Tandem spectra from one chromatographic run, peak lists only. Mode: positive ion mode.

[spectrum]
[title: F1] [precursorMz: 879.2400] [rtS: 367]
m/z & int \\
124.0718 & 7 \\
153.0765 & 5 \\
180.9917 & 7 \\
208.1225 & 7 \\
216.9836 & 5 \\
226.1640 & 5 \\
236.9817 & 5 \\
247.2252 & 7 \\
261.1089 & 6 \\
295.1717 & 6 \\
364.1132 & 6 \\
365.0602 & 6 \\
365.1357 & 100 \\
365.1953 & 8 \\
366.1427 & 35 \\
367.1403 & 11 \\
372.1705 & 11 \\
376.0354 & 6 \\
377.2173 & 5 \\
381.1782 & 5 \\
403.1808 & 6 \\
419.1655 & 6 \\
474.2875 & 7 \\
483.1709 & 6 \\
485.1810 & 6 \\
511.1522 & 6 \\
536.9423 & 6 \\
537.3913 & 53 \\
538.3940 & 12 \\
539.3987 & 6 \\
556.2425 & 6 \\
568.7558 & 6 \\
618.4376 & 6 \\
705.3290 & 6 \\
749.4194 & 7 \\
839.2676 & 6 \\

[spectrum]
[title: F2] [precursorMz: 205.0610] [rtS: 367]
m/z & int \\
115.0572 & 39 \\
117.0671 & 34 \\
118.9841 & 40 \\
119.8584 & 37 \\
128.0537 & 28 \\
131.0712 & 14 \\
133.1030 & 61 \\
135.9741 & 25 \\
145.0650 & 72 \\
146.0704 & 100 \\
148.0096 & 63 \\
161.0934 & 50 \\
162.0164 & 11 \\
167.1818 & 33 \\

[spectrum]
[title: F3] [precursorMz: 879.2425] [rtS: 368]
m/z & int \\
152.8378 & 3 \\
156.9445 & 4 \\
158.9682 & 4 \\
236.9941 & 5 \\
243.0952 & 7 \\
268.2452 & 5 \\
276.2413 & 4 \\
311.9641 & 5 \\
315.1676 & 3 \\
333.1543 & 7 \\
358.1526 & 4 \\
361.2206 & 4 \\
362.9180 & 4 \\
365.1343 & 100 \\
366.1397 & 18 \\
367.1578 & 4 \\
368.1424 & 6 \\
370.1576 & 5 \\
371.1577 & 4 \\
381.8275 & 4 \\
385.1834 & 5 \\
403.1730 & 4 \\
429.1299 & 3 \\
438.8359 & 4 \\
459.1107 & 3 \\
507.1555 & 4 \\
528.7297 & 4 \\
536.9056 & 4 \\
537.3923 & 28 \\
538.3929 & 13 \\
555.0792 & 3 \\
556.2850 & 4 \\
588.9818 & 4 \\
650.1748 & 4 \\
672.1539 & 5 \\
751.3334 & 4 \\

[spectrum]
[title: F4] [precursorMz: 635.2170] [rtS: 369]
m/z & int \\
158.0961 & 52 \\
197.9985 & 25 \\
228.1950 & 48 \\
259.9590 & 38 \\
312.3051 & 100 \\
318.7073 & 16 \\
320.9710 & 60 \\
322.1345 & 36 \\
328.1816 & 36 \\
331.2591 & 87 \\
354.0626 & 30 \\
363.1114 & 63 \\
365.1394 & 60 \\
366.1407 & 60 \\
371.1601 & 59 \\
374.1506 & 52 \\
376.9044 & 52 \\
386.1409 & 79 \\
450.8326 & 65 \\
504.8230 & 41 \\
531.3033 & 14 \\
537.3669 & 70 \\
538.3824 & 49 \\
545.3875 & 48 \\
547.9561 & 40 \\
580.3149 & 63 \\
610.0832 & 32 \\
631.4884 & 11 \\
633.2952 & 38 \\
633.3453 & 71 \\

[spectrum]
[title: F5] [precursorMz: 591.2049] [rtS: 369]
m/z & int \\
121.9615 & 95 \\
142.8639 & 88 \\
157.8484 & 12 \\
166.9786 & 42 \\
193.0919 & 21 \\
249.1002 & 77 \\
251.8722 & 79 \\
257.1140 & 86 \\
279.1532 & 84 \\
280.1484 & 44 \\
281.1553 & 77 \\
286.9077 & 74 \\
289.0964 & 100 \\
301.1549 & 37 \\
317.1423 & 79 \\
331.2519 & 98 \\
365.1313 & 88 \\
371.1703 & 86 \\
385.1716 & 79 \\
422.1783 & 81 \\
493.7807 & 67 \\
500.9089 & 91 \\
503.3752 & 65 \\
505.0914 & 44 \\
506.0804 & 88 \\
537.2839 & 60 \\
542.7181 & 70 \\
585.1818 & 37 \\
585.3070 & 28 \\
589.4263 & 84 \\

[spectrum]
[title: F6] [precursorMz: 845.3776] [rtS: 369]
m/z & int \\
140.0611 & 9 \\
158.9355 & 7 \\
228.0746 & 7 \\
240.0890 & 8 \\
318.8386 & 7 \\
319.8985 & 6 \\
323.9336 & 6 \\
330.2941 & 9 \\
331.2280 & 7 \\
332.1595 & 7 \\
332.2668 & 7 \\
333.1868 & 8 \\
357.1664 & 6 \\
371.1532 & 13 \\
390.1127 & 8 \\
403.1808 & 7 \\
407.9303 & 6 \\
423.2420 & 8 \\
476.8270 & 7 \\
481.4749 & 6 \\
506.1294 & 6 \\
507.1553 & 6 \\
509.2236 & 7 \\
516.9416 & 8 \\
530.8817 & 7 \\
537.2882 & 7 \\
537.3939 & 100 \\
538.3923 & 41 \\
538.4791 & 6 \\
539.0658 & 6 \\
539.3924 & 16 \\
540.3861 & 9 \\
540.4946 & 7 \\
564.1657 & 8 \\
569.8527 & 11 \\
731.3483 & 7 \\

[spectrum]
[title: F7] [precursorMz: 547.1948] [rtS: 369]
m/z & int \\
118.9211 & 77 \\
173.0141 & 71 \\
196.1293 & 71 \\
212.1181 & 81 \\
212.1558 & 83 \\
241.1359 & 54 \\
243.9161 & 27 \\
245.1237 & 81 \\
250.1284 & 35 \\
263.2003 & 19 \\
274.7480 & 44 \\
306.1732 & 90 \\
331.2787 & 77 \\
384.1448 & 67 \\
392.1595 & 100 \\
431.2337 & 63 \\
459.3237 & 56 \\
463.3763 & 96 \\
536.1816 & 48 \\
538.6592 & 25 \\
540.4252 & 54 \\
545.6847 & 69 \\

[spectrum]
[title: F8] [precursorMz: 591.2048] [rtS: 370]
m/z & int \\
155.8891 & 33 \\
242.8698 & 69 \\
264.0114 & 87 \\
265.0861 & 92 \\
279.1299 & 42 \\
281.1765 & 100 \\
288.9169 & 85 \\
306.3160 & 38 \\
326.2050 & 87 \\
356.8317 & 56 \\
371.1652 & 67 \\
425.2630 & 58 \\
447.3612 & 48 \\
454.1346 & 67 \\
531.1196 & 71 \\
545.1688 & 21 \\
555.7286 & 10 \\
571.9975 & 92 \\
589.1555 & 38 \\
589.3101 & 94 \\
589.3825 & 44 \\

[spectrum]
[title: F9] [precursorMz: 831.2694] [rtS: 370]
m/z & int \\
159.1187 & 25 \\
194.0305 & 21 \\
216.9220 & 23 \\
226.9519 & 18 \\
288.9339 & 18 \\
303.2029 & 22 \\
311.0892 & 20 \\
317.1394 & 19 \\
317.7911 & 14 \\
319.2275 & 18 \\
320.2566 & 40 \\
321.1956 & 15 \\
337.9556 & 18 \\
353.9277 & 22 \\
357.1588 & 16 \\
369.2122 & 17 \\
371.1585 & 60 \\
389.1737 & 14 \\
395.3426 & 13 \\
425.1317 & 14 \\
437.1779 & 18 \\
438.3064 & 17 \\
491.0908 & 15 \\
518.2366 & 23 \\
536.3429 & 25 \\
537.3924 & 100 \\
538.4033 & 62 \\
539.4032 & 24 \\
582.4789 & 16 \\
586.4244 & 14 \\
590.2284 & 23 \\
615.6641 & 17 \\
627.1145 & 24 \\
650.0781 & 18 \\
719.3416 & 14 \\
720.3455 & 19 \\

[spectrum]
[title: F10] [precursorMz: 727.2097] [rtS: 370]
m/z & int \\
135.0058 & 41 \\
156.0780 & 24 \\
165.0501 & 53 \\
184.0948 & 47 \\
199.0921 & 50 \\
207.1760 & 18 \\
214.0096 & 60 \\
218.9935 & 56 \\
252.9798 & 24 \\
301.2066 & 47 \\
307.1107 & 72 \\
309.0706 & 19 \\
309.9774 & 51 \\
339.0578 & 57 \\
371.1639 & 44 \\
373.1925 & 18 \\
381.0655 & 60 \\
405.2055 & 41 \\
419.1751 & 32 \\
438.7815 & 46 \\
468.8376 & 43 \\
481.1431 & 60 \\
493.1969 & 44 \\
498.8840 & 100 \\
511.5122 & 19 \\
512.9942 & 28 \\
540.3928 & 46 \\
573.0975 & 35 \\
584.3249 & 50 \\
641.4297 & 65 \\
663.3694 & 40 \\
708.0908 & 53 \\
718.1304 & 35 \\
718.9786 & 29 \\
721.5211 & 66 \\
724.4537 & 34 \\

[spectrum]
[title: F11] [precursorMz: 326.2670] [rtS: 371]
m/z & int \\
98.9841 & 23 \\
102.0208 & 20 \\
136.0136 & 27 \\
138.1223 & 9 \\
164.9249 & 30 \\
164.9913 & 20 \\
167.0145 & 22 \\
167.9985 & 30 \\
172.0756 & 19 \\
180.9381 & 22 \\
183.1886 & 31 \\
184.2011 & 30 \\
185.0249 & 19 \\
186.2190 & 100 \\
186.8949 & 13 \\
186.9493 & 23 \\
194.9048 & 28 \\
204.0795 & 3 \\
205.0046 & 21 \\
218.9728 & 5 \\
224.9773 & 20 \\
226.8110 & 17 \\
227.8583 & 27 \\
230.9964 & 28 \\
234.9944 & 20 \\
262.7129 & 28 \\
273.0319 & 22 \\
284.3076 & 18 \\
324.2095 & 19 \\

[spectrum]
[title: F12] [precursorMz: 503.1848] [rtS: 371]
m/z & int \\
116.9693 & 86 \\
129.0737 & 82 \\
136.0368 & 63 \\
145.0607 & 63 \\
146.1463 & 69 \\
168.0166 & 43 \\
173.1320 & 94 \\
186.0985 & 49 \\
216.9923 & 55 \\
218.0549 & 39 \\
253.9864 & 55 \\
260.1129 & 57 \\
295.2058 & 51 \\
330.2000 & 39 \\
364.1929 & 53 \\
371.1882 & 57 \\
372.1320 & 69 \\
375.0634 & 73 \\
379.1563 & 55 \\
383.1507 & 59 \\
385.1050 & 100 \\
387.2091 & 73 \\
391.0842 & 45 \\
396.1186 & 71 \\
397.1094 & 49 \\
403.1728 & 45 \\
407.1468 & 71 \\
414.7722 & 57 \\
417.1712 & 59 \\
424.2088 & 65 \\
431.1565 & 65 \\
431.2639 & 80 \\
490.7909 & 90 \\
501.3275 & 67 \\
501.3586 & 43 \\
501.4389 & 45 \\

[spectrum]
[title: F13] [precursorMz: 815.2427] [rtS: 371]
m/z & int \\
196.0261 & 31 \\
219.0082 & 28 \\
278.9171 & 39 \\
297.2268 & 31 \\
299.9954 & 27 \\
303.1024 & 27 \\
306.2115 & 26 \\
308.3432 & 22 \\
333.1759 & 24 \\
357.1475 & 23 \\
365.0974 & 29 \\
371.1626 & 33 \\
372.1628 & 36 \\
376.2090 & 23 \\
389.0559 & 29 \\
392.2747 & 35 \\
393.2203 & 28 \\
403.1967 & 24 \\
428.8741 & 24 \\
485.1327 & 22 \\
499.8357 & 26 \\
516.0911 & 22 \\
537.3942 & 100 \\
538.3920 & 46 \\
593.4433 & 23 \\
613.7840 & 31 \\
638.8011 & 24 \\
643.4272 & 28 \\
650.4079 & 24 \\
689.4041 & 36 \\
708.4085 & 26 \\
720.2813 & 26 \\
723.7146 & 29 \\
735.2071 & 22 \\
736.7513 & 26 \\
744.3500 & 23 \\

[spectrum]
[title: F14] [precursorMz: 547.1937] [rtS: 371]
m/z & int \\
111.0493 & 22 \\
139.0008 & 8 \\
147.1151 & 68 \\
233.0792 & 51 \\
251.1051 & 37 \\
271.0918 & 76 \\
288.1630 & 100 \\
305.1572 & 88 \\
321.2348 & 56 \\
332.2066 & 56 \\
333.1267 & 51 \\
371.1460 & 83 \\
373.1540 & 31 \\
381.2908 & 36 \\
395.3307 & 36 \\
402.2182 & 27 \\
431.2763 & 39 \\
460.2668 & 70 \\
465.8258 & 37 \\
471.0897 & 8 \\
473.7978 & 34 \\
498.6617 & 63 \\
523.2687 & 44 \\

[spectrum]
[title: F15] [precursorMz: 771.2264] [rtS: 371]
m/z & int \\
127.0378 & 54 \\
155.0729 & 56 \\
156.0730 & 46 \\
170.0893 & 53 \\
184.0759 & 50 \\
226.9519 & 49 \\
240.9165 & 51 \\
259.1028 & 42 \\
262.1133 & 40 \\
270.1620 & 66 \\
271.1573 & 41 \\
305.7381 & 56 \\
371.1230 & 59 \\
371.1790 & 46 \\
419.1818 & 60 \\
421.2298 & 36 \\
429.1380 & 42 \\
445.7209 & 46 \\
489.1697 & 39 \\
507.2494 & 40 \\
519.7690 & 53 \\
537.3650 & 39 \\
538.3699 & 61 \\
551.2826 & 54 \\
598.9688 & 49 \\
622.2148 & 54 \\
637.3564 & 44 \\
685.3876 & 100 \\
705.3500 & 46 \\
713.3116 & 36 \\
724.6198 & 40 \\
731.4774 & 40 \\
739.7200 & 41 \\
761.5252 & 46 \\
767.4904 & 53 \\
769.0019 & 37 \\

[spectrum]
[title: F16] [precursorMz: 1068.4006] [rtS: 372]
m/z & int \\
192.9397 & 24 \\
256.9225 & 21 \\
313.1886 & 28 \\
315.1887 & 32 \\
357.1453 & 30 \\
360.2233 & 19 \\
371.1534 & 19 \\
371.1779 & 26 \\
383.2247 & 24 \\
494.4618 & 23 \\
515.1692 & 24 \\
537.3882 & 30 \\
537.4000 & 26 \\
551.2359 & 29 \\
552.2270 & 25 \\
552.8913 & 26 \\
553.1066 & 22 \\
553.3668 & 100 \\
554.3773 & 50 \\
555.3598 & 21 \\
556.3470 & 21 \\
565.1305 & 28 \\
573.3781 & 35 \\
592.0914 & 27 \\
630.0785 & 26 \\
641.3691 & 33 \\
719.3429 & 52 \\
728.0741 & 25 \\
741.3177 & 29 \\
784.9625 & 26 \\
789.2731 & 22 \\
815.5896 & 26 \\
848.2514 & 27 \\
868.4495 & 24 \\
976.0305 & 27 \\
985.1921 & 21 \\

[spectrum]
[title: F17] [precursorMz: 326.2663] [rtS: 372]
m/z & int \\
102.9133 & 16 \\
122.9173 & 12 \\
124.9913 & 14 \\
134.9439 & 18 \\
148.9822 & 10 \\
160.9289 & 14 \\
184.2082 & 20 \\
186.0225 & 13 \\
186.2207 & 100 \\
187.2258 & 20 \\
217.9109 & 17 \\
245.8766 & 2 \\
253.8374 & 15 \\
273.1536 & 6 \\
275.1473 & 14 \\
298.1505 & 10 \\
304.1845 & 11 \\
313.1638 & 12 \\
324.3528 & 9 \\

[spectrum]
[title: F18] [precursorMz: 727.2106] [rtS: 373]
m/z & int \\
123.0740 & 57 \\
156.9644 & 54 \\
158.9605 & 61 \\
170.0945 & 46 \\
171.0629 & 56 \\
185.0736 & 44 \\
199.0949 & 58 \\
231.1235 & 46 \\
243.1272 & 65 \\
243.9348 & 44 \\
245.0894 & 40 \\
248.1022 & 58 \\
259.1092 & 40 \\
271.2983 & 46 \\
274.1319 & 46 \\
331.1591 & 57 \\
335.1806 & 67 \\
347.1686 & 48 \\
359.2267 & 40 \\
371.1774 & 89 \\
372.1551 & 49 \\
410.8337 & 40 \\
424.8362 & 53 \\
425.1521 & 48 \\
479.2241 & 42 \\
486.7780 & 48 \\
490.1077 & 58 \\
502.8571 & 46 \\
507.2628 & 44 \\
537.3712 & 49 \\
552.1288 & 43 \\
641.3594 & 100 \\
644.3414 & 49 \\
646.0349 & 43 \\
659.9189 & 49 \\
666.3253 & 51 \\

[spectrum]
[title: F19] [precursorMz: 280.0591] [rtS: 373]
m/z & int \\
105.0034 & 49 \\
122.0296 & 36 \\
149.0262 & 38 \\
168.0264 & 100 \\
169.0371 & 63 \\
179.0823 & 45 \\
193.0697 & 38 \\
194.0749 & 35 \\
234.1207 & 49 \\
237.1441 & 35 \\

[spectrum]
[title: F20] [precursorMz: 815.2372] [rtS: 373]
m/z & int \\
199.1089 & 11 \\
201.1135 & 18 \\
296.2703 & 9 \\
297.2429 & 19 \\
301.1339 & 16 \\
308.0113 & 13 \\
371.1498 & 10 \\
372.1512 & 10 \\
375.0287 & 10 \\
401.1971 & 9 \\
406.2437 & 10 \\
439.1609 & 9 \\
447.9760 & 13 \\
462.8494 & 12 \\
470.3982 & 11 \\
483.2758 & 10 \\
486.1942 & 10 \\
488.0874 & 11 \\
507.1328 & 10 \\
507.2404 & 10 \\
513.1249 & 7 \\
537.3953 & 100 \\
538.4000 & 28 \\
539.3976 & 25 \\
540.3095 & 15 \\
540.4016 & 14 \\
540.9852 & 7 \\
576.2464 & 9 \\
585.2874 & 14 \\
634.6128 & 12 \\
643.2708 & 10 \\
726.0884 & 10 \\
729.2291 & 11 \\
732.3066 & 10 \\
749.2831 & 10 \\
757.4554 & 9 \\

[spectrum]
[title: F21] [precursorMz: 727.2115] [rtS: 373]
m/z & int \\
99.0435 & 29 \\
111.1269 & 33 \\
129.9956 & 38 \\
135.0057 & 30 \\
139.0689 & 28 \\
141.0498 & 64 \\
155.0687 & 52 \\
156.0780 & 62 \\
184.1082 & 38 \\
199.0948 & 30 \\
214.1184 & 57 \\
215.0791 & 32 \\
226.9548 & 38 \\
227.1438 & 46 \\
243.1252 & 33 \\
271.1638 & 57 \\
272.1447 & 33 \\
287.1436 & 30 \\
347.1743 & 47 \\
348.2555 & 29 \\
362.1826 & 31 \\
391.1904 & 33 \\
419.2102 & 38 \\
429.2575 & 35 \\
437.8106 & 30 \\
458.9057 & 32 \\
492.9846 & 36 \\
525.0320 & 35 \\
531.2112 & 36 \\
601.3041 & 43 \\
609.3395 & 40 \\
638.8564 & 29 \\
641.3547 & 100 \\
652.3024 & 30 \\
660.2358 & 32 \\
712.3338 & 29 \\

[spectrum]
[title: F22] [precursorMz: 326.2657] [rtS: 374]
m/z & int \\
103.0244 & 38 \\
105.0748 & 30 \\
108.8518 & 38 \\
122.9989 & 29 \\
144.9409 & 25 \\
151.1887 & 7 \\
160.9415 & 28 \\
171.1161 & 30 \\
180.9461 & 28 \\
185.0140 & 43 \\
186.2171 & 100 \\
187.2215 & 14 \\
213.9714 & 9 \\
215.9465 & 24 \\
229.9178 & 31 \\
235.0065 & 28 \\
258.8849 & 36 \\
270.0834 & 33 \\
307.3723 & 28 \\

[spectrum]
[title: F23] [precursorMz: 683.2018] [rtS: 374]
m/z & int \\
119.9761 & 44 \\
122.1286 & 44 \\
125.8784 & 36 \\
127.0310 & 30 \\
139.0689 & 33 \\
155.0635 & 69 \\
171.0641 & 29 \\
173.0534 & 38 \\
186.0930 & 34 \\
188.0557 & 33 \\
200.1055 & 35 \\
233.1005 & 30 \\
271.1343 & 30 \\
347.1604 & 32 \\
365.1886 & 37 \\
371.1689 & 27 \\
379.1602 & 32 \\
391.1948 & 35 \\
406.1635 & 30 \\
407.0624 & 35 \\
411.2735 & 29 \\
537.4008 & 93 \\
541.4481 & 33 \\
545.1314 & 28 \\
549.7882 & 33 \\
568.3760 & 33 \\
595.4084 & 30 \\
597.3255 & 100 \\
598.3453 & 33 \\
611.3434 & 32 \\
623.3670 & 29 \\
665.3237 & 28 \\
678.4529 & 34 \\
679.4416 & 37 \\
680.4437 & 34 \\
681.4786 & 29 \\

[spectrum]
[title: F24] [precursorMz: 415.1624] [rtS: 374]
m/z & int \\
155.0899 & 92 \\
195.1910 & 10 \\
216.9835 & 71 \\
218.0314 & 63 \\
283.2615 & 100 \\
284.1901 & 69 \\
290.0953 & 96 \\
311.2985 & 96 \\
329.1953 & 77 \\
348.2072 & 90 \\
373.1655 & 75 \\

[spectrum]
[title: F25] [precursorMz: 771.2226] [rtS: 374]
m/z & int \\
222.1829 & 85 \\
226.9518 & 68 \\
243.1179 & 66 \\
259.0867 & 91 \\
267.1574 & 83 \\
306.1216 & 55 \\
311.2910 & 62 \\
348.2518 & 94 \\
350.1560 & 66 \\
355.1868 & 53 \\
357.1399 & 81 \\
362.9178 & 89 \\
370.2072 & 72 \\
371.1674 & 100 \\
372.1589 & 72 \\
373.2655 & 47 \\
376.2321 & 81 \\
380.8906 & 51 \\
419.1899 & 70 \\
475.8534 & 68 \\
483.0439 & 60 \\
490.7644 & 66 \\
490.9540 & 62 \\
492.1057 & 94 \\
539.3892 & 91 \\
543.7058 & 77 \\
556.8997 & 66 \\
671.0239 & 91 \\
671.4725 & 49 \\
683.4803 & 68 \\
685.3913 & 49 \\
695.9988 & 62 \\
714.0219 & 53 \\
727.1023 & 62 \\
730.0784 & 74 \\
751.3547 & 62 \\

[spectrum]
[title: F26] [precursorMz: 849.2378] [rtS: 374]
m/z & int \\
123.9366 & 14 \\
250.9032 & 18 \\
270.2666 & 16 \\
276.1749 & 20 \\
291.9457 & 15 \\
301.1375 & 22 \\
303.0539 & 16 \\
305.9712 & 24 \\
310.9102 & 16 \\
332.0434 & 17 \\
332.9579 & 15 \\
333.2195 & 16 \\
333.2504 & 20 \\
335.2680 & 28 \\
337.1511 & 16 \\
337.2351 & 21 \\
348.8611 & 18 \\
348.9541 & 14 \\
371.1640 & 19 \\
372.9080 & 25 \\
399.2062 & 19 \\
404.0844 & 20 \\
422.8571 & 24 \\
430.8837 & 19 \\
487.0766 & 19 \\
491.3730 & 17 \\
501.3095 & 21 \\
526.9766 & 23 \\
531.9454 & 17 \\
537.3913 & 100 \\
538.3925 & 39 \\
539.4047 & 28 \\
540.4020 & 18 \\
561.0735 & 23 \\
570.0949 & 16 \\
731.4289 & 17 \\

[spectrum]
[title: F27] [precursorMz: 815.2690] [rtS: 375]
m/z & int \\
301.1381 & 8 \\
537.3925 & 100 \\
538.3964 & 38 \\
539.3956 & 11 \\
540.3892 & 2 \\

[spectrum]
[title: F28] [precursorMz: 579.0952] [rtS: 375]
m/z & int \\
99.9348 & 3 \\
104.1059 & 2 \\
108.1241 & 2 \\
128.9516 & 2 \\
137.1089 & 3 \\
138.0521 & 3 \\
157.9233 & 3 \\
184.9463 & 2 \\
188.9423 & 2 \\
211.8311 & 2 \\
222.9518 & 2 \\
227.0747 & 3 \\
229.0253 & 3 \\
240.9593 & 3 \\
242.9516 & 5 \\
245.0740 & 4 \\
246.0673 & 2 \\
266.9069 & 2 \\
267.0142 & 3 \\
272.7490 & 3 \\
278.7873 & 2 \\
283.1642 & 2 \\
288.9371 & 2 \\
297.2383 & 3 \\
298.2357 & 2 \\
298.2776 & 2 \\
299.2426 & 3 \\
300.1573 & 2 \\
301.1408 & 100 \\
302.1427 & 22 \\
303.1461 & 11 \\
303.2266 & 2 \\
337.3702 & 2 \\
557.2800 & 3 \\
577.4029 & 3 \\

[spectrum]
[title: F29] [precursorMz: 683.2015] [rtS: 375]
m/z & int \\
123.1026 & 48 \\
123.1225 & 40 \\
126.0638 & 37 \\
142.0632 & 38 \\
155.0824 & 40 \\
172.0964 & 49 \\
185.0844 & 38 \\
185.1114 & 40 \\
197.9619 & 41 \\
204.9817 & 45 \\
214.1198 & 50 \\
228.1286 & 50 \\
232.0885 & 43 \\
273.1370 & 52 \\
297.0551 & 38 \\
301.1339 & 40 \\
347.1643 & 46 \\
372.1703 & 50 \\
401.1849 & 44 \\
411.1280 & 37 \\
422.8078 & 44 \\
532.2758 & 38 \\
537.3931 & 38 \\
549.1908 & 57 \\
554.8911 & 47 \\
557.2753 & 56 \\
594.2045 & 47 \\
597.3162 & 100 \\
599.3435 & 42 \\
612.3595 & 46 \\
620.3293 & 43 \\
625.3461 & 40 \\
647.2391 & 43 \\
648.8452 & 39 \\
657.5280 & 55 \\
679.4518 & 38 \\

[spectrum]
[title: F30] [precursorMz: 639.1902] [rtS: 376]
m/z & int \\
127.0362 & 36 \\
130.0228 & 32 \\
156.0785 & 35 \\
169.0888 & 33 \\
170.0841 & 33 \\
171.0614 & 35 \\
185.0806 & 61 \\
199.0939 & 60 \\
222.9845 & 34 \\
229.0946 & 39 \\
232.0896 & 33 \\
243.1192 & 63 \\
261.0830 & 31 \\
262.1099 & 37 \\
272.1544 & 33 \\
273.1666 & 34 \\
287.1368 & 35 \\
294.8741 & 33 \\
301.1374 & 33 \\
310.3172 & 32 \\
365.1901 & 100 \\
371.1603 & 79 \\
375.1827 & 32 \\
375.2115 & 36 \\
382.2589 & 39 \\
383.1233 & 39 \\
393.8365 & 33 \\
394.4683 & 32 \\
406.2235 & 44 \\
474.0142 & 33 \\
513.2705 & 52 \\
553.3019 & 59 \\
554.2900 & 54 \\
606.6647 & 39 \\
618.4966 & 33 \\
627.8669 & 35 \\

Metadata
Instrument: maXis
Preparation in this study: Compounds diluted from 10 mM DMSO stock into methanol to 10 µM; Kinetex C18 column, 7 min water-acetonitrile gradient with 0.1% formic acid, Bruker maXis qTOF, positive ESI, data-dependent MS/MS.
Run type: standard
Material: 2-(2-Methoxy-phenyl)-5-oxo-tetrahydro-furan-3-carboyl-lupinine
Method: Bruker maXis qTOF, C18, positive ESI, data-dependent MS/MS
Extract: methanol
Project: Pretwick Phytochemical Library (NIH)
